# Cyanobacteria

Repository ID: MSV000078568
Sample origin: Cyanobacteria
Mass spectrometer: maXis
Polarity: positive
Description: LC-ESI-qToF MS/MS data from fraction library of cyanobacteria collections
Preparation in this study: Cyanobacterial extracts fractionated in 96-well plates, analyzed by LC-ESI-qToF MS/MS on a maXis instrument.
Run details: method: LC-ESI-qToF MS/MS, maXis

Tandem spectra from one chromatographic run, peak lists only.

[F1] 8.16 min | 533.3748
158.9661 78
212.2093 102
219.2033 90
234.0915 98
241.1902 88
337.0524 88
362.9305 78
401.2426 80
422.3210 90
435.3396 203
443.2808 102
449.7864 80
453.3352 999
454.3346 255

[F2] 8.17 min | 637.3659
430.9160 183
505.2620 253
506.2618 161
518.2298 417
519.2416 177
522.2273 202
546.2244 999
547.2219 281
548.2360 116
550.2188 764
551.2233 284
552.2227 158
577.2372 169
578.2415 135

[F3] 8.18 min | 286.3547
118.0710 531
144.0955 455
170.0601 455
182.0921 582
194.2217 468
216.9255 443
226.9486 607
227.1405 607
230.8900 519
265.9025 468
268.2898 493
269.3045 531
284.2919 999

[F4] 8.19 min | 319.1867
223.1224 102
229.1012 114
235.0832 104
242.1078 153
243.0982 110
250.1091 999
251.1138 112
258.1042 102
258.1251 111
264.1084 595
266.1239 509
280.1203 365
287.1260 188
294.1157 231

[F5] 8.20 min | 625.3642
451.2102 595
452.2150 363
465.2274 484
466.2296 472
492.2138 356
493.2574 490
521.2537 380
522.2569 329
537.2476 321
538.2568 999
539.2571 368
565.2440 722
566.2425 420
623.2440 380

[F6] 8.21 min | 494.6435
133.0863 500
173.0915 511
226.9483 523
282.9072 523
288.9287 999
310.8802 666
328.1706 488
395.3198 452
396.3218 500
397.3287 595
428.8805 452
439.2457 547
453.3333 535
492.1374 452

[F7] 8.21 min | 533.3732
97.1049 82
241.1897 82
304.8951 82
308.8728 82
327.2123 106
359.1332 101
420.7387 110
435.3244 139
453.3329 999
454.3347 223
531.3092 141
531.3524 123
531.3871 135
531.4193 128

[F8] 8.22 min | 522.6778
191.1060 685
194.9298 557
228.0595 514
235.1401 999
271.3203 571
282.2756 500
347.1078 585
380.1333 543
382.2119 700
394.8226 614
423.3604 514
477.3166 528

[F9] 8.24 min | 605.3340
91.8979 328
164.9200 289
205.0240 283
294.8750 289
304.0039 300
499.2097 317
500.2262 611
501.2299 627
528.2151 450
529.2217 810
530.2256 444
531.2303 649
550.2338 328
603.4036 999

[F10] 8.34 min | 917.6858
237.2238 389
265.1515 302
359.3353 302
362.8560 302
571.2232 322
631.3276 550
678.0095 335
703.3425 335
783.2772 342
797.4261 396
815.4352 999
816.4490 590
874.2610 342
913.6064 375

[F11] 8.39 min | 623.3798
164.9191 999
322.7447 337
477.2546 370
480.2364 326
503.2450 375
522.2603 375
531.2352 370
532.2438 491
550.2485 315
551.2637 663
552.2614 425
555.2737 337
559.2376 525
605.2724 408

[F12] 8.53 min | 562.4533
226.9520 543
255.1476 533
288.9235 931
293.9817 495
410.7928 679
439.2454 495
458.3254 514
538.3970 553
544.1057 495
551.3843 999
552.3700 834
559.3895 660
560.3893 718
560.4506 514

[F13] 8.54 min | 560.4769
127.1560 632
131.0816 594
144.9411 657
158.9646 594
242.9288 544
249.1436 581
293.2349 556
377.2274 544
439.2496 581
441.2747 607
539.6029 581
551.3947 720
551.8715 999
558.3231 556

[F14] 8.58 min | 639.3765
451.2121 396
465.2333 426
466.2389 463
493.2610 406
494.2577 463
503.2484 410
521.2542 326
524.2402 336
526.2480 340
538.2557 999
539.2598 416
565.2404 643
637.2627 353
637.2975 666

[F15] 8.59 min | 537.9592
142.9332 763
143.9390 854
166.0883 999
226.9444 872
236.0764 781
254.1426 981
313.3088 799
322.7523 944
333.1929 890
412.8444 799
479.2521 781
494.7500 854
530.3510 944
530.8783 890

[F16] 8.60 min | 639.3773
226.9522 286
451.2177 513
452.2195 336
465.2227 346
466.2372 552
493.2493 456
494.2638 629
521.2528 789
522.2598 406
524.2467 290
538.2572 999
539.2630 353
548.2332 466
565.2474 752

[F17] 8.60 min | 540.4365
142.9387 427
163.1443 272
184.8295 266
194.9311 289
210.1083 294
258.2085 333
276.1523 266
325.8848 261
458.7006 305
504.3129 289
529.3593 477
537.6147 355
537.8690 394
538.3863 999

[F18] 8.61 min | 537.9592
142.9375 781
226.9470 456
239.2302 478
323.2424 488
338.8620 488
357.1480 532
400.2070 456
450.8114 478
455.3566 532
515.3306 999
536.1646 500
536.3950 467
536.4411 575
537.9540 510

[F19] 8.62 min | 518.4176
148.0387 338
158.9621 330
215.1517 353
251.0762 323
311.2445 446
365.6906 384
435.6784 330
451.1410 353
483.1987 392
515.3080 415
515.3863 999
515.8443 384
516.3540 476
516.3899 484

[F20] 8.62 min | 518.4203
177.1145 709
221.1304 444
232.1306 470
261.1239 470
395.2335 504
406.2484 470
417.3015 436
483.0244 470
507.3386 478
507.8773 461
515.3556 999
515.3881 837
516.3646 504
516.3814 999

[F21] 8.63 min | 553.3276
142.9366 568
177.1145 304
243.1154 287
438.2083 281
495.1714 339
517.5655 281
518.3505 999
518.8527 522
519.3423 413
521.2165 390
525.2485 626
538.2180 390
551.3520 448
553.3227 465

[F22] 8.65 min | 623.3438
464.2138 175
477.2270 377
491.2060 873
492.2208 339
501.2265 860
502.2332 465
503.2070 488
519.2393 884
520.2424 316
536.2413 999
537.2491 497
563.2289 192
605.2365 405
606.2394 183

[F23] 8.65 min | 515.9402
166.0858 700
226.9505 849
270.1173 683
366.2672 832
378.9070 966
395.2210 683
417.3086 999
435.2259 733
441.3127 733
498.2090 700
507.3425 766
507.8582 700
508.3607 749
513.3566 716

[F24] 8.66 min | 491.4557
216.9215 599
218.9310 546
220.9349 706
223.1263 720
235.1998 626
270.3135 999
297.1810 773
313.3160 733
353.0044 506
367.1439 613
378.3068 520
380.2020 506
393.3124 533
401.1578 560

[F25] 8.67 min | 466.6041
186.0434 422
202.1060 577
210.0822 387
248.9677 413
310.3093 671
330.1628 430
338.3026 999
341.2766 387
352.3175 525
399.0556 396
400.1815 465
457.2711 370
463.2336 474
463.7853 439

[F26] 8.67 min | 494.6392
128.0685 435
144.0799 458
177.1168 587
210.1140 552
226.9473 752
270.3173 423
316.7880 447
356.9109 423
405.1813 493
477.4239 482
485.8442 623
491.3831 999
491.4840 635
492.4639 540

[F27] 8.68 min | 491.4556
144.8165 601
166.0882 530
188.0957 469
210.1146 999
220.9389 652
226.9503 500
242.2840 469
256.3092 530
316.1047 581
361.2325 571
373.2212 500
397.1894 500
413.2852 550
489.3069 479

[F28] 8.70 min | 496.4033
210.1216 39
226.9495 65
228.9604 36
232.1262 59
322.2412 60
362.9287 42
373.2094 82
430.9134 45
443.8201 39
485.3354 96
485.8347 60
493.3235 59
493.8519 48
494.5648 999

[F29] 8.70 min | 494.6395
102.0664 758
133.0842 740
188.0957 999
226.9516 758
256.2614 758
270.9779 827
289.9250 792
295.1942 827
367.6911 964
373.2140 879
396.3371 758
455.2120 810
485.3441 982
485.8311 861

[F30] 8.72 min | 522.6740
184.9783 408
239.0671 376
243.1584 527
250.1751 512
255.0683 408
257.0522 376
270.3124 999
271.3156 496
296.1457 376
372.8571 416
373.2261 416
468.2545 376
520.3528 424
520.5871 408

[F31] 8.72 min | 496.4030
158.9596 35
223.1202 34
243.2795 42
300.7215 38
365.2416 35
366.2654 39
375.9260 36
399.7638 38
459.1951 39
485.3333 38
485.8533 54
493.5291 38
494.3517 37
494.5638 999

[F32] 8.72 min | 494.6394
158.9646 403
221.1419 431
226.9452 641
232.1333 495
234.8702 403
270.3102 449
288.9189 999
289.9828 449
313.3088 394
373.7107 568
400.8109 449
482.8531 422
491.2549 431
492.3361 440

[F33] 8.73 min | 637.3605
491.2438 493
492.2465 142
501.2291 118
502.2313 62
506.2598 64
519.2409 63
535.2316 148
536.2330 82
550.2576 999
551.2607 382
552.2591 132
563.2266 118
564.2352 74
577.2408 66

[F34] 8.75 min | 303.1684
194.0845 109
200.0770 107
202.1032 115
222.1038 216
230.0941 113
235.0867 206
236.0869 266
237.1083 107
238.1100 176
251.1174 999
252.1121 107
259.1494 139
273.1164 172
289.1241 227

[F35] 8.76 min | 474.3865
130.8561 371
252.1114 371
254.1346 385
301.1184 442
344.2610 435
349.1708 378
351.1994 557
399.2465 421
463.3314 578
463.8311 585
471.3258 492
471.3664 692
472.3741 999
472.7696 442

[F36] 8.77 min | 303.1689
156.0649 78
196.0970 91
222.0959 138
229.1021 81
238.0835 85
239.1195 88
244.1059 84
250.1139 262
251.1179 999
252.1151 130
259.1121 81
264.1055 135
273.1040 84
289.1226 110

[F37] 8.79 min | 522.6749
162.9464 899
184.8812 899
211.0617 839
252.8772 759
270.3197 879
281.7033 719
301.1709 719
319.9739 799
322.0991 859
364.3909 879
373.1461 819
520.3583 719
520.5791 999

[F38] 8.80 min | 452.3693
158.9875 711
181.0079 864
226.9509 999
227.1248 779
232.1277 999
251.1113 914
273.0332 762
281.0957 677
313.2848 745
432.7639 829
436.4813 643
441.3175 881
442.3120 999
449.7944 829

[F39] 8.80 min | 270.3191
96.0421 999
107.0890 931
164.9723 610
168.0693 762
177.0908 644
191.1820 694
203.8644 796
209.1492 711
212.9858 711
229.2170 593
235.1482 694
247.0941 779
251.1965 661
253.1906 847

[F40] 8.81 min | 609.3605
98.1186 182
147.0744 161
401.2899 175
451.1926 164
477.2598 168
489.1937 171
521.2202 431
521.2667 168
536.2551 171
550.2572 999
551.2598 365
567.2645 175
570.4843 171
591.2496 292

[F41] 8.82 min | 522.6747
245.1235 671
270.3158 954
273.3154 671
297.1498 656
325.3998 671
426.2589 656
459.1395 671
468.7712 671
471.2736 775
479.3478 775
484.0081 835
519.3685 686
520.5879 999
520.6432 805

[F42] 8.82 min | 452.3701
210.1198 999
296.1935 654
296.2209 947
330.1846 930
331.1834 637
334.1889 689
341.2435 809
363.1830 723
387.1323 723
421.3549 896
437.2290 861
441.3040 861
441.8074 827
449.8229 827

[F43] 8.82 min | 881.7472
183.0049 820
230.9975 749
232.9040 713
300.9561 981
349.1708 892
385.0953 785
430.9226 999
525.6045 731
691.9119 713
779.3408 713
790.1727 803
793.1852 713
831.4742 713
879.5418 713

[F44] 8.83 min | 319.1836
230.1120 57
236.0909 133
237.1171 63
242.1087 68
244.1112 59
250.1076 196
251.1167 999
252.1149 116
258.1217 181
267.1293 187
274.1376 463
280.1219 67
289.1285 101
303.1205 188

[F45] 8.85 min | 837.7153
158.9601 482
198.9637 586
226.9528 999
251.0601 505
282.1435 494
298.8192 494
357.1175 505
358.9853 552
370.1142 505
475.3474 574
586.7244 494
632.8462 563
688.3930 494
750.3590 620

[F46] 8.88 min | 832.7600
164.9169 682
190.1348 730
198.0611 650
240.9293 856
288.9256 682
364.1625 666
499.1689 999
559.5233 682
560.8091 682
646.3959 809
697.0941 666
704.2952 698
737.9608 793
774.2165 777

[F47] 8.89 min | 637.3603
430.9060 301
491.2401 323
492.2479 414
500.2213 276
501.2256 298
502.2286 249
503.2496 262
505.2534 298
548.2359 309
550.2572 999
551.2604 720
552.2664 232
563.2403 240
635.2486 828

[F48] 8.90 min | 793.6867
163.1037 484
226.9513 757
227.1814 452
239.2303 463
281.1286 515
313.2748 789
459.1910 473
465.2524 999
483.2470 526
543.2383 715
558.7656 494
610.4503 578
693.3789 452
789.5198 484

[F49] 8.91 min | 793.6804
294.9400 621
313.2748 999
424.3635 621
453.4227 675
540.3020 621
620.3937 675
628.4597 662
635.2931 648
643.1976 648
679.7543 716
744.6965 608
789.6373 608
790.6207 662
791.5049 688

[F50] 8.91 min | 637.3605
491.2474 682
500.2195 251
503.2394 291
505.2614 235
506.2549 248
519.2491 195
548.2421 288
549.2451 212
549.2900 308
550.2596 698
551.2570 321
552.2578 218
563.2299 301
635.2490 999

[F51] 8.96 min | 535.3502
381.9156 73
420.2454 73
434.2456 223
435.2534 232
436.2656 106
447.2174 278
448.2245 182
460.2293 91
461.2260 81
474.2365 185
506.2274 144
507.2754 224
508.2808 178
533.2560 999

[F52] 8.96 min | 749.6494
157.1011 847
313.2882 762
329.1229 745
411.1970 728
508.6086 847
513.2509 931
555.2598 779
557.2525 745
667.5234 863
715.4731 745
724.8456 847
747.2459 999
747.4175 779
748.0295 898

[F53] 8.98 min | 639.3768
465.2301 221
480.2482 195
491.2428 136
492.2519 156
501.2266 173
503.2414 273
519.2388 303
536.2383 392
550.2550 316
551.2617 149
565.2447 955
566.2444 401
619.2513 157
637.2651 999

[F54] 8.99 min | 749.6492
185.1679 718
199.1184 824
285.1067 894
311.2447 718
313.2692 999
314.2714 964
320.8534 789
410.7690 701
442.8735 701
494.5675 754
547.4210 876
569.3148 736
633.1627 841
745.5849 894

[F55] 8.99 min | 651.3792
447.2457 76
491.2431 472
493.2540 95
501.2293 118
502.2342 179
504.2178 98
505.2614 97
520.2364 78
535.2323 202
550.2571 999
551.2653 707
552.2647 156
563.2274 200
564.2330 133

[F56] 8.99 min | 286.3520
102.0906 121
111.1193 106
116.1040 55
155.1737 56
165.9269 56
172.1728 46
187.1446 61
188.8035 52
207.8702 45
214.2275 61
220.9326 50
254.1348 61
277.9578 48
284.2955 999

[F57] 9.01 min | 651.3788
491.2439 290
492.2484 146
493.2466 38
501.2252 155
503.2096 37
505.2570 71
519.2379 49
535.2322 58
536.2345 43
550.2582 999
551.2604 463
552.2640 163
563.2297 106
564.2318 50

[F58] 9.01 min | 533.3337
125.1356 316
329.0973 321
433.2120 387
434.2389 285
435.2527 999
447.2222 759
453.3324 428
474.2424 515
492.2455 306
493.1669 306
507.2737 775
508.2787 316
531.3465 387
531.3823 296

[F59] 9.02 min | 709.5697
123.0804 480
159.1178 413
241.0962 404
391.0739 557
505.3057 432
552.5453 432
621.3602 423
644.4191 519
692.2319 480
705.5164 999
706.3860 432
706.5237 894
706.7638 423
707.5267 567

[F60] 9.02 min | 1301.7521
253.9160 84
261.8542 107
352.9894 77
430.9106 69
550.2521 133
637.2731 94
640.2681 66
651.2787 999
652.2811 742
653.2729 155
661.2084 72
766.4286 66
1255.5057 69
1268.2871 69

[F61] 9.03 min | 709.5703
174.1578 88
233.9653 103
368.8894 103
464.4041 88
466.5188 101
575.9196 88
606.1701 118
667.4115 118
702.1893 107
705.5101 486
706.4005 92
706.5154 999
707.4125 107
707.5224 419

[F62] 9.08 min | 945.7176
257.0647 593
347.0925 836
363.0914 587
463.1391 533
547.2296 999
548.2462 642
575.2260 497
659.3589 648
660.3625 557
731.3808 751
732.3841 690
759.4105 593
831.4677 478
928.5664 612

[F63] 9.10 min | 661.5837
129.9858 723
239.0826 769
305.1587 753
314.8466 676
360.9945 815
386.6707 999
404.9654 753
425.9881 692
447.2313 707
477.2113 692
583.1058 692
592.6984 738
626.9634 707
659.2416 892

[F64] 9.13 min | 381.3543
109.1004 999
125.1378 412
133.1014 348
239.2300 330
265.1169 522
295.1570 376
295.1912 431
306.1434 422
310.1328 550
339.3387 330
371.7861 468
379.1707 422
379.3457 284
379.4148 321

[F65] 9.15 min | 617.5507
157.0884 749
175.1467 963
295.1877 731
314.2784 785
329.2417 678
331.1004 678
349.1823 714
468.8061 892
472.2595 678
519.1961 696
569.2789 714
575.2513 999
615.3457 838
615.4343 731

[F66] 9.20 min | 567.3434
226.9482 934
288.1956 565
312.8574 532
313.2738 956
314.2802 521
362.9228 847
449.1977 543
452.5190 706
465.1924 489
492.2202 641
494.2233 989
538.2113 597
547.4688 695
565.2419 999

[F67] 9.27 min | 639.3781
226.9545 278
451.2114 317
492.2422 306
493.2552 246
503.2491 500
507.2701 289
523.2310 253
535.2639 429
550.2613 436
551.2631 475
553.2783 236
561.2435 236
621.2737 257
637.2682 999

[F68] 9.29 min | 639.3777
421.2345 348
422.2473 301
465.2307 290
503.2441 595
504.2471 440
535.2725 885
536.2767 406
550.2653 321
552.2687 912
553.2727 276
561.2477 346
579.2603 602
580.2667 278
637.2662 999

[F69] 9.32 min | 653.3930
183.1393 82
465.2316 88
473.2379 175
474.2348 260
532.2439 138
551.2603 83
560.2405 370
561.2438 239
565.2397 527
566.2505 217
567.2512 111
591.2523 137
592.2604 104
651.2802 999

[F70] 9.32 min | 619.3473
99.1282 448
191.8175 404
332.9091 375
461.2222 441
477.2277 411
500.2156 419
502.2316 426
507.2704 433
516.2698 602
528.2246 551
531.2409 426
543.2339 514
559.2304 485
560.2397 999

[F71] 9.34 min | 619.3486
418.8910 525
460.2230 484
484.2286 595
511.2003 676
528.2197 615
535.2935 504
546.2288 595
550.2542 525
559.2338 898
560.2388 999
561.2449 696
604.4319 504
617.2330 747
617.4290 656

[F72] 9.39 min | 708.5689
147.0792 528
226.9524 999
262.9248 452
362.9234 634
371.1574 432
553.7771 538
639.7052 528
697.4905 471
703.1137 461
705.2947 442
705.4290 461
705.9770 605
706.4348 692
706.5093 759

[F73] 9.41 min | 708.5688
117.0926 363
144.0827 424
226.9481 492
243.9417 333
377.0817 378
441.8867 303
466.5363 393
507.1561 303
686.5223 303
688.1397 310
705.4845 371
705.9727 363
706.4934 688
706.9940 999

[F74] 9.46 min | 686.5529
144.0779 477
239.2307 422
270.9787 403
327.0181 394
354.3036 559
669.4816 459
675.9570 422
676.3710 403
683.9507 440
683.9877 999
684.4406 788
684.5784 550
684.9661 724
686.5630 459

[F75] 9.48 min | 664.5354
175.0970 478
193.1159 434
249.0061 487
267.1562 660
303.1532 443
437.3592 999
531.8477 443
565.2480 521
653.4238 434
657.3621 452
661.4802 443
661.9501 504
662.4562 929
662.9634 964

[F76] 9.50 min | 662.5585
133.0903 537
139.0536 462
222.1439 483
252.8774 526
314.7449 537
320.8595 451
437.3546 999
466.5476 505
526.8536 601
593.1648 451
604.4333 515
629.4088 601
648.2554 473
653.9683 451

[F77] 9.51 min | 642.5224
164.9237 419
221.1423 360
242.9323 331
324.3351 345
326.8164 360
390.2404 456
397.3633 617
400.6761 360
415.3760 999
493.2293 375
639.4001 676
640.3998 977
640.4460 470
640.9388 331

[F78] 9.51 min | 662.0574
144.0778 728
158.9649 714
165.0898 585
264.9259 614
320.8537 714
343.2581 700
380.2839 614
455.3361 999
559.3922 900
564.2932 628
591.3094 585
623.4312 628
633.5038 642
659.4520 757

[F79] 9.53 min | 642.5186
220.9350 267
226.9453 272
227.9861 286
397.3766 441
415.3722 344
416.3813 509
496.2123 291
552.2836 325
639.2698 344
639.3990 325
639.9456 417
640.2794 296
640.4495 999
640.9457 417

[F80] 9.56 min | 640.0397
131.0407 353
158.9702 353
210.9198 338
306.3244 443
398.3705 368
466.2372 413
491.2419 398
550.2582 608
563.2247 338
631.9163 383
637.2645 608
637.4614 391
637.9186 376
638.2629 999

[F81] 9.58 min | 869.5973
252.9719 344
270.9824 365
286.9767 270
329.0255 272
471.1209 560
583.2493 383
585.2032 285
655.2689 470
656.2886 401
765.3544 509
849.4423 324
851.4570 514
865.4305 544
867.4513 999

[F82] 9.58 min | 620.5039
130.9974 340
263.0728 362
282.8831 355
336.2550 348
352.8884 340
430.1755 427
501.2295 348
567.3409 391
609.4440 442
617.9262 999
618.4163 673
618.4313 833
618.9341 319
620.5129 427

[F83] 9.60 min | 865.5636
252.9743 646
254.9880 599
270.9847 506
286.9855 585
387.0310 543
459.0523 641
543.1431 464
583.2516 818
655.2711 999
656.2776 469
725.3131 539
766.3420 469
767.3683 576
847.4095 678

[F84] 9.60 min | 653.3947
226.9526 229
421.2396 227
508.2777 247
535.2711 536
551.2834 224
552.2719 301
553.2769 209
579.2549 297
620.4086 967
620.9078 999
621.4139 294
621.9247 274
651.3506 207
651.4092 187

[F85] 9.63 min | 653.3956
421.2332 310
451.2072 505
465.2270 436
466.2299 449
492.2232 302
503.2460 783
535.2678 363
549.3078 636
552.2706 999
553.2805 436
579.2596 432
580.2577 379
620.9166 624
635.2910 518

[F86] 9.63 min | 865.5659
270.9858 537
286.9806 495
387.0372 875
459.0547 467
471.1247 442
583.2540 999
584.2559 409
655.2676 388
669.2910 405
726.3170 429
755.3638 764
765.3444 454
767.3614 615
809.3873 409

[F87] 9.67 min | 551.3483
142.9440 197
433.2396 280
434.2350 209
463.2124 261
478.2331 283
479.2409 218
492.2478 999
493.2557 409
501.2264 447
502.2310 263
519.2374 386
522.2289 249
536.2520 209
551.3557 255

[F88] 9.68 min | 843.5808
230.9943 251
354.2714 147
481.1773 205
507.3646 211
587.4653 999
588.4603 282
603.4609 264
604.4994 158
715.3722 346
811.4579 213
813.4794 718
814.4802 372
829.4700 483
839.4879 150

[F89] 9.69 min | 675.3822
226.9504 292
349.1522 225
371.8891 233
451.2379 237
530.2690 292
565.2849 300
573.2438 584
584.2427 502
585.2330 336
587.2625 999
588.2640 419
589.2776 288
643.2650 225
644.2523 249

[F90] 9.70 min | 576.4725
144.0844 259
158.9693 259
210.9308 268
342.1904 273
358.7587 273
439.2571 435
548.9291 277
565.3904 402
573.2547 347
573.3956 356
573.8997 999
574.2442 365
574.4041 893
574.9055 518

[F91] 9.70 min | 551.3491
434.2399 157
463.2111 193
477.2261 166
478.2396 186
491.2435 152
492.2511 999
493.2533 242
494.2494 198
501.2298 269
519.2327 492
520.2392 208
522.2174 585
536.2441 264
548.3745 142
